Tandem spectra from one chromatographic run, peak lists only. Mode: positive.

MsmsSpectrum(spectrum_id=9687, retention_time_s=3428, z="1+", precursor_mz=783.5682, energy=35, ions=[(316.1424,39),(338.1479,27),(396.1611,18),(432.3677,43),(488.9493,41),(492.7167,100),(520.5653,44),(550.0870,28),(616.9767,39),(623.5399,33),(646.9614,65),(652.4343,42),(659.3017,70),(665.4742,29),(707.2442,47),(737.4030,71),(742.6998,91),(751.4016,86),(754.8875,81),(768.5988,62),(771.5753,70),(773.4745,37)])

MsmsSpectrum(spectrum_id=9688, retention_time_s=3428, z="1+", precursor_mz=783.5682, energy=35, ions=[(426.3691,50),(538.7440,18),(550.5851,25),(574.5652,47),(585.2332,23),(587.4200,24),(599.5765,18),(604.6751,34),(621.1509,33),(622.2380,26),(640.8093,24),(647.3325,100),(679.4642,45),(694.2057,35),(703.8705,83),(717.1285,48),(722.2756,26),(724.3554,100),(730.6542,25),(762.6575,89),(763.3140,84),(774.3616,24)])

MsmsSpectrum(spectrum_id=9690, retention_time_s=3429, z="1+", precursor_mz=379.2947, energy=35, ions=[(363.3104,100)])

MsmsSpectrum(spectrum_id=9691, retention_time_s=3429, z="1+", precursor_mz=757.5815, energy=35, ions=[(226.1475,21),(261.0897,26),(425.2939,37),(510.5233,17),(541.1905,26),(566.0938,9),(612.8303,13),(616.3176,14),(654.7014,58),(668.1319,11),(686.5474,14),(701.3461,37),(703.4319,73),(719.3146,15),(720.9981,12),(737.3823,21),(739.1275,100)])

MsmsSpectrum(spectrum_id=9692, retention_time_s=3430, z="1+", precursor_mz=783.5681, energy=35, ions=[(478.3206,18),(519.1183,10),(543.2780,21),(573.3416,23),(599.7283,18),(608.6390,23),(621.1639,85),(643.5690,5),(669.9713,23),(693.7759,21),(748.4839,5),(766.6819,15),(771.9755,100)])

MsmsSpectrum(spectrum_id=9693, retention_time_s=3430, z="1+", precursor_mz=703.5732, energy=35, ions=[(342.2762,26),(523.3227,29),(525.4113,29),(566.9854,60),(571.6014,82),(580.8729,15),(615.8134,45),(627.4293,36),(651.1070,57),(685.6028,100),(686.6668,34)])

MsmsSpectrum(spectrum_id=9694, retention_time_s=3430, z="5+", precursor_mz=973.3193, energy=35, ions=[(912.3394,13),(934.8022,58),(1087.5394,30),(1088.2423,13),(1140.2410,27),(1168.6072,37),(1848.9440,25),(1854.4093,16),(1863.9758,49),(1923.9789,38),(1926.5642,14),(1928.2281,10),(1939.3923,44),(1951.9449,53),(1975.2361,32),(1977.2405,39),(1980.6008,13),(1984.5179,100),(1990.6682,15),(1991.7532,52),(1996.9506,48),(1999.9700,39)])

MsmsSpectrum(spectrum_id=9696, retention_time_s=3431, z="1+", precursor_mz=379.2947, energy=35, ions=[(361.3953,7),(363.3422,100)])

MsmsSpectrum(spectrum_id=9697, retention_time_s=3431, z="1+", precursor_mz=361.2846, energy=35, ions=[(245.2006,8),(273.1719,10),(290.1969,34),(344.3996,100)])

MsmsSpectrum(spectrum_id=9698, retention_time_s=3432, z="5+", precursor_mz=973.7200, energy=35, ions=[(912.3494,19),(934.8585,34),(952.2325,46),(1005.8284,14),(1058.7679,14),(1059.3684,10),(1087.6641,100),(1111.8418,14),(1133.2446,13),(1140.1553,66),(1168.5466,51),(1819.7136,10),(1941.5629,17),(1948.2203,27),(1951.0673,13),(1953.3668,12),(1978.4318,19),(1979.3258,20),(1980.1757,32),(1991.4388,11),(1997.6917,15),(1999.0050,25)])

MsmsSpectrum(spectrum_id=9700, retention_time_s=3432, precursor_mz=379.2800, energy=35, ions=[(361.3531,100)])

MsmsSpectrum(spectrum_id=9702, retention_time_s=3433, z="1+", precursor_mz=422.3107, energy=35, ions=[(192.8381,24),(240.0813,34),(249.0542,19),(255.0657,33),(256.9970,52),(269.2703,48),(291.2164,20),(305.0414,26),(307.2006,26),(321.0775,92),(339.3281,11),(355.2853,33),(359.0909,14),(369.3466,53),(372.4178,17),(374.9034,27),(380.9381,42),(387.1617,20),(391.2217,31),(404.1872,100),(405.3752,53),(414.4280,32)])

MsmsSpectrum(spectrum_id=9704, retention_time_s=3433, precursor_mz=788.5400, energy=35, ions=[(487.1631,7),(597.2073,6),(603.5605,100),(672.1699,9),(728.9941,5),(754.1148,5)])

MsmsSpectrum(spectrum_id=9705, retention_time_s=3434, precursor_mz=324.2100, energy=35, ions=[(268.1138,100)])

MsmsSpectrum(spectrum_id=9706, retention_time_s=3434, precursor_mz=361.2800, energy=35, ions=[(203.0533,7),(211.2097,7),(227.2368,6),(247.2298,12),(272.1687,10),(273.1904,26),(275.3143,7),(290.2246,100),(291.3060,5),(326.1204,5),(326.8834,4),(342.3960,23)])

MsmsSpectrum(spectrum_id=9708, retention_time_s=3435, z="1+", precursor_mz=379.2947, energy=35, ions=[(361.3033,100)])

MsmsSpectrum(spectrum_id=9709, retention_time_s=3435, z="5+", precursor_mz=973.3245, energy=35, ions=[(847.2787,14),(934.8252,39),(952.1581,12),(962.8098,19),(1035.8240,13),(1058.7533,14),(1087.5330,55),(1140.1365,50),(1168.4741,23),(1689.1749,10),(1866.5231,55),(1883.5695,15),(1891.4528,38),(1893.8635,46),(1933.1801,20),(1942.0819,20),(1951.8431,17),(1962.0219,18),(1974.7592,25),(1977.4628,25),(1979.8323,12),(1992.4882,100)])

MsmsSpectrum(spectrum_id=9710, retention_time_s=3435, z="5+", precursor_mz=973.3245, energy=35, ions=[(889.5997,6),(891.5056,4),(912.2697,7),(934.9175,88),(946.8091,9),(948.9141,15),(952.3506,37),(1059.0984,40),(1087.6582,100),(1088.6733,4),(1140.3088,72),(1141.1351,7),(1168.5917,28),(1450.0983,7),(1937.7698,7),(1987.2380,5),(1991.1173,5),(1996.0247,6),(1997.5072,5)])

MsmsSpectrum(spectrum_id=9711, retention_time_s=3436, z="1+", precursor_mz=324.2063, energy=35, ions=[(268.2202,100)])

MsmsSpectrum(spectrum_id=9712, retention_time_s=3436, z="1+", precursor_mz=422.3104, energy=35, ions=[(130.9899,15),(173.1196,7),(227.1573,17),(239.0937,7),(251.2653,7),(256.9848,12),(268.8824,10),(299.2273,7),(315.3874,16),(319.2324,30),(337.2701,33),(352.1578,13),(355.2035,10),(359.4084,11),(361.7946,31),(366.2541,8),(368.8715,15),(370.3424,12),(378.7623,12),(387.0783,18),(404.2029,100),(405.1503,28)])

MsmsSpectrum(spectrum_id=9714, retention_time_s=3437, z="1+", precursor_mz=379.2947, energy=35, ions=[(361.3175,100)])

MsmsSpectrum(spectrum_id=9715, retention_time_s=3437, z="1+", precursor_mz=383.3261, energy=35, ions=[(365.3656,100)])

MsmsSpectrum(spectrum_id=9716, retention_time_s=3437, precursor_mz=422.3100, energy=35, ions=[(195.9861,8),(211.0408,34),(251.2645,25),(257.0976,41),(278.2891,9),(318.2223,14),(319.3145,10),(342.1931,14),(351.3762,27),(355.7107,45),(358.9592,28),(380.8726,9),(386.4148,100),(391.3138,59),(394.2892,51),(404.1755,67),(405.0658,75)])

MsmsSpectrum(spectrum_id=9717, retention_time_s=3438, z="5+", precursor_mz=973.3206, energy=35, ions=[(934.7842,5),(1087.5107,15),(1140.1423,8),(1830.9026,10),(1899.4520,4),(1910.1078,7),(1920.9734,57),(1925.2229,6),(1930.8694,31),(1952.9701,4),(1961.2948,5),(1974.4656,7),(1975.4089,8),(1986.1969,18),(1989.5507,16),(1994.6222,100)])

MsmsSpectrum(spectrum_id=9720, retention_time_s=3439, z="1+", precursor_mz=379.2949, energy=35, ions=[(361.3181,100)])

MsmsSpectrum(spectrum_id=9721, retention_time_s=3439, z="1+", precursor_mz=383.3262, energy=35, ions=[(365.3502,100)])

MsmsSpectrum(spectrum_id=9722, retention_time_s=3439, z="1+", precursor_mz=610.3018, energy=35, ions=[(592.3277,100)])

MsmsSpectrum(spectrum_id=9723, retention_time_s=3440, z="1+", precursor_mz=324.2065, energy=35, ions=[(268.1543,100)])

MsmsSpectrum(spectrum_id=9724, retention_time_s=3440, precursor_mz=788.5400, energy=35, ions=[(603.6340,100),(706.7773,6),(749.8386,19),(756.9401,17),(771.3854,10),(775.0850,18)])

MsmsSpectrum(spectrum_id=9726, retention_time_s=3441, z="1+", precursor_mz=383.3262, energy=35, ions=[(365.3465,100)])

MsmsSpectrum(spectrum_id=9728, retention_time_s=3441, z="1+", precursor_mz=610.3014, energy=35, ions=[(592.2497,100)])

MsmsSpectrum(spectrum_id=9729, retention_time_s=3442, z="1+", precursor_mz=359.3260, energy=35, ions=[(324.3614,7),(341.3669,100),(342.4133,5)])

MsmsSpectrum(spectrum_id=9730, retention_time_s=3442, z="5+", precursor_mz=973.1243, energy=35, ions=[(912.4668,8),(934.8613,26),(952.1294,10),(1034.3737,6),(1059.0896,5),(1087.5217,28),(1088.1580,7),(1112.1809,9),(1140.0997,11),(1168.3080,33),(1824.9596,13),(1880.4504,5),(1952.8323,7),(1962.4016,59),(1966.0623,100),(1966.7672,9),(1971.0929,8),(1979.7208,10),(1982.8186,16),(1986.5081,37),(1990.4879,16),(1998.0721,7)])

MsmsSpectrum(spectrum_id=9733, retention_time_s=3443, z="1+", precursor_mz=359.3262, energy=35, ions=[(324.4309,6),(341.3499,100),(342.3382,4)])

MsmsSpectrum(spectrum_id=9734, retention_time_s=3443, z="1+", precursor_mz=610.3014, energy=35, ions=[(567.1599,4),(592.3372,34),(593.3525,100)])

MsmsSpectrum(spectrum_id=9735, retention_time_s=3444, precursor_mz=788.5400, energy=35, ions=[(602.7565,12),(603.6105,100),(657.6221,4),(742.4865,5),(752.0001,4),(770.3395,27)])

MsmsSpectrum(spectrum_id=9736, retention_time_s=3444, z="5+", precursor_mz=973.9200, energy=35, ions=[(847.7415,9),(912.2391,12),(934.7469,61),(935.5212,15),(952.3071,22),(1059.0645,40),(1087.8700,100),(1140.1653,40),(1168.1570,18),(1168.7722,15),(1836.5989,13),(1890.1075,19),(1895.3816,10),(1920.4960,36),(1921.1156,11),(1935.3807,25),(1937.3619,15),(1948.1757,25),(1955.0212,32),(1982.9801,10),(1985.3063,29),(1997.2938,17)])

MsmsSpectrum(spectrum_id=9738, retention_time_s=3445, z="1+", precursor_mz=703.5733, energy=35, ions=[(324.8621,48),(395.8282,53),(554.4956,14),(556.9133,61),(595.1822,15),(685.5329,100),(686.6517,25)])

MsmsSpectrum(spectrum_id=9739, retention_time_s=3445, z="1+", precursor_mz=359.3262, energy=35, ions=[(324.4288,5),(341.3720,100),(342.3571,4)])

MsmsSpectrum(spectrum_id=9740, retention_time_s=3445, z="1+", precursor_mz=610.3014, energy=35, ions=[(592.3355,35),(593.2819,100)])

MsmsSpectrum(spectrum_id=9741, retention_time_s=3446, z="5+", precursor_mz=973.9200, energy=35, ions=[(912.3609,22),(934.9623,91),(935.5861,5),(936.2338,8),(951.9512,7),(952.5518,36),(1059.2162,38),(1087.7388,100),(1133.5590,8),(1140.2478,72),(1168.4636,27),(1880.0580,15),(1925.9691,26),(1929.6003,11),(1933.0525,34),(1945.3429,38),(1951.1749,47),(1960.7054,12),(1972.6830,28),(1983.0790,7),(1994.3025,6),(1997.8153,23)])

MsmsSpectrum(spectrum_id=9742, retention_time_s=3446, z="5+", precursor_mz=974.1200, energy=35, ions=[(912.6448,13),(935.3344,71),(952.6548,28),(1059.2106,19),(1087.4894,21),(1088.2014,50),(1133.4622,9),(1140.3063,50),(1140.9539,24),(1168.7222,22),(1412.1710,10),(1450.2324,8),(1896.9213,99),(1911.8954,72),(1928.1884,10),(1938.5354,13),(1953.9725,12),(1967.1310,17),(1969.5437,8),(1975.6771,100),(1983.8007,51),(1985.3938,9)])

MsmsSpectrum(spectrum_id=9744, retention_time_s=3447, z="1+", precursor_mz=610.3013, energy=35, ions=[(305.2362,6),(592.3140,23),(593.3541,100)])

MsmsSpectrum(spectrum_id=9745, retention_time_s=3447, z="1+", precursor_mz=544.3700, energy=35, ions=[(393.4438,4),(459.4363,19),(460.3948,19),(489.5547,12),(490.5048,18),(507.3787,11),(508.3377,14),(525.3984,98),(526.4048,100)])

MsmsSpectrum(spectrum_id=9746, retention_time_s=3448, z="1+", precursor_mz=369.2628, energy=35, ions=[(241.1522,7),(277.2739,46),(295.2397,15),(351.2949,100)])

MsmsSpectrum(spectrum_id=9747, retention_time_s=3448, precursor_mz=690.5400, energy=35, ions=[(342.8217,8),(451.1560,32),(518.0135,15),(528.3156,9),(536.5355,12),(540.4765,13),(547.1713,32),(565.1757,15),(588.3222,21),(590.5845,12),(605.4468,87),(613.3884,9),(626.0431,27),(636.3438,7),(639.8975,41),(640.5845,22),(653.9848,18),(662.2604,23),(663.2119,100),(664.1519,11),(670.8516,9),(672.2756,11)])

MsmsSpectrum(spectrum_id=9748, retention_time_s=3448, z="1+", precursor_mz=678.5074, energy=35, ions=[(318.3466,34),(365.3134,17),(368.1357,71),(443.1194,22),(445.5295,14),(450.4661,28),(490.6564,8),(492.4045,20),(530.0137,61),(538.7997,71),(561.3694,23),(589.1081,9),(590.5554,19),(597.1561,20),(602.6837,30),(617.4568,21),(642.1451,100),(660.0546,19),(660.6735,22),(662.0437,28)])

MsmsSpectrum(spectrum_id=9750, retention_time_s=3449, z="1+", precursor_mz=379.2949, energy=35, ions=[(290.2211,5),(344.3790,15),(345.3652,6),(361.3532,100),(362.3175,85),(363.2997,13)])

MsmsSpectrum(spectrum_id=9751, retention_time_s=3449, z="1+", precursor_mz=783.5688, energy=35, ions=[(379.3345,14),(443.3584,27),(491.8868,17),(541.2361,26),(549.8422,26),(550.5366,41),(620.5947,20),(624.1484,11),(647.3097,80),(651.4000,13),(688.5004,14),(702.5847,12),(718.9672,14),(725.3371,27),(740.4041,100),(741.6619,12),(743.9450,13),(747.2678,17),(752.1439,87),(752.9112,48),(763.3320,11),(766.7386,12)])

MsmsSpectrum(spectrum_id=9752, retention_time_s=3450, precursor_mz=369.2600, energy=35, ions=[(259.2736,4),(277.2677,47),(295.1610,20),(327.1458,4),(351.3405,100)])

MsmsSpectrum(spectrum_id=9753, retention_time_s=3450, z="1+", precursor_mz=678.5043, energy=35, ions=[(267.3152,14),(333.1020,14),(380.2949,12),(451.0629,8),(539.7114,7),(542.2085,24),(561.4149,23),(581.9142,10),(596.1116,45),(614.1069,10),(618.6743,7),(621.2958,23),(622.7231,45),(631.7619,32),(635.6026,14),(638.3285,11),(642.5224,8),(646.1275,19),(656.0546,53),(660.2667,47),(661.1961,8),(662.0074,100)])

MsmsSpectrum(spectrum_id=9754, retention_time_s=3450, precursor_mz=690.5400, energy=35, ions=[(301.1419,19),(308.3743,24),(379.2723,7),(445.9738,7),(480.2650,7),(508.9603,15),(509.7903,28),(527.9473,10),(529.4058,6),(534.0768,8),(584.5240,8),(587.6282,11),(601.4654,12),(626.9134,27),(648.0230,46),(654.2253,9),(657.6058,44),(662.9454,28),(671.5677,16),(672.6813,100),(673.4468,10),(681.1266,6)])

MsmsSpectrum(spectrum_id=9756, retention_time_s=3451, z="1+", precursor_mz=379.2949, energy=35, ions=[(290.2938,4),(344.3648,15),(361.3218,87),(362.3323,100),(363.3450,17)])

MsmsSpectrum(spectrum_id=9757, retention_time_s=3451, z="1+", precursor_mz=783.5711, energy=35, ions=[(285.1735,67),(367.7991,11),(379.1628,49),(479.3741,16),(509.1129,16),(516.3093,20),(517.5953,31),(545.0359,42),(545.6533,8),(595.6559,18),(605.4492,49),(611.5571,30),(621.0539,100),(647.6619,83),(656.1027,7),(657.1627,11),(685.0363,36),(740.1941,74),(767.5532,14)])

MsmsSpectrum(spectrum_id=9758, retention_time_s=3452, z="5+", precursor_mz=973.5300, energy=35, ions=[(912.2979,23),(934.6507,75),(935.2894,28),(948.5817,14),(1059.1349,32),(1087.6276,84),(1140.2303,93),(1168.3759,75),(1832.4017,13),(1879.2654,92),(1937.8456,100),(1945.2345,17),(1946.0652,17),(1953.5153,17),(1960.9352,46),(1972.7092,18),(1982.8282,31),(1985.9012,40),(1992.2628,74),(1992.9913,36),(1998.4783,23),(1999.2200,98)])

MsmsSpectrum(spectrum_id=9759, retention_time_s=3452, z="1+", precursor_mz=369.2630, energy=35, ions=[(259.2972,10),(277.3125,100),(295.2074,29),(315.2882,6),(327.0220,5),(333.2379,7),(351.2634,92)])

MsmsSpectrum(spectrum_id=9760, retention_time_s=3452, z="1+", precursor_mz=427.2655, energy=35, ions=[(214.7951,6),(249.1367,5),(269.0591,45),(270.2729,5),(296.0428,5),(307.1230,8),(309.1909,7),(327.2269,63),(339.0846,9),(353.2958,16),(381.0473,23),(383.4065,5),(391.4690,9),(404.7474,8),(409.2627,100),(410.2784,7),(410.9729,5)])

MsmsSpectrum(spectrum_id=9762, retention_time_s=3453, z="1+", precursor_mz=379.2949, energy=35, ions=[(290.2498,4),(344.3711,19),(345.3409,8),(361.3431,100),(362.3216,97),(363.3070,21)])

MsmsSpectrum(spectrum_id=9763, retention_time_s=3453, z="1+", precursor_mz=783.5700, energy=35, ions=[(423.1216,16),(430.2466,16),(591.7433,17),(603.3630,19),(615.2817,12),(622.5154,27),(624.2595,35),(636.3604,11),(639.2192,43),(646.2467,49),(650.8879,85),(657.3768,12),(687.6292,33),(697.3995,67),(708.4188,10),(722.5335,14),(743.1378,43),(747.7466,11),(751.6401,15),(754.6439,30),(765.1958,29),(766.4245,100)])

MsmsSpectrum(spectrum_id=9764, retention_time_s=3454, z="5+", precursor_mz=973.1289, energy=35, ions=[(934.8552,100),(935.6959,13),(952.3533,22),(1059.1700,39),(1087.6282,51),(1088.2749,12),(1132.9531,18),(1140.1501,21),(1168.3663,31),(1843.5975,14),(1912.2083,27),(1944.5214,63),(1946.1389,24),(1950.8436,16),(1953.8435,51),(1957.0144,21),(1959.9738,11),(1977.9537,50),(1978.9432,27),(1993.6178,13),(1997.7450,14),(1999.9906,71)])

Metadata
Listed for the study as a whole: food metagenome, blank sample
MS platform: LTQ-FT (Thermo Fisher Scientific)
Sample: food: Bread; organism: food metagenome
Title: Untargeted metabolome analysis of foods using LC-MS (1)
